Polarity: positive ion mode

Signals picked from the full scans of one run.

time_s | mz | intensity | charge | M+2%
636 | 506.361 | 3.5e4 | 1 | -
636 | 718.572 | 3.4e4 | 1 | 41
636 | 752.555 | 3.4e4 | - | -
636 | 385.754 | 3.4e4 | 2 | -
636 | 232.927 | 2.7e4 | - | -
636 | 764.060 | 2.6e4 | 1 | 45
636 | 390.764 | 2.6e4 | - | -
636 | 392.778 | 2.6e4 | 2 | -
636 | 424.776 | 2.6e4 | 2 | -
636 | 773.609 | 2.5e4 | - | -
636 | 502.327 | 2.4e4 | 1 | -
636 | 463.740 | 2.3e4 | 2 | -
636 | 404.784 | 2.2e4 | - | -
636 | 750.042 | 2.1e4 | - | -
636 | 577.518 | 2.1e4 | 1 | -
636 | 731.598 | 2.0e4 | - | -
636 | 426.316 | 2.0e4 | 2 | -
636 | 477.755 | 2.0e4 | - | -
637 | 343.285 | 3.3e4 | 2 | -
637 | 380.269 | 2.0e4 | 2 | -
637 | 139.988 | 2.3e5 | 1 | 38
637 | 271.916 | 6.3e4 | - | -
637 | 230.889 | 5.7e4 | - | -
637 | 407.758 | 3.5e4 | 2 | -
637 | 287.888 | 2.8e4 | - | -
637 | 379.251 | 2.8e4 | 2 | -
637 | 247.891 | 2.2e4 | - | -
637 | 98.962 | 3.6e4 | - | -
638 | 137.987 | 1.1e5 | 1 | -
638 | 96.962 | 6.4e4 | - | -
638 | 165.986 | 3.3e4 | - | -
638 | 163.989 | 2.8e4 | - | -
638 | 953.429 | 2.2e4 | 1 | 47
638 | 230.141 | 4.6e4 | - | -
638 | 943.399 | 2.4e4 | 1 | 79
638 | 172.957 | 6.0e4 | - | -
638 | 241.884 | 3.3e4 | - | -
638 | 131.930 | 3.3e4 | - | -
638 | 174.954 | 2.5e4 | - | -
639 | 128.951 | 2.2e5 | 1 | -
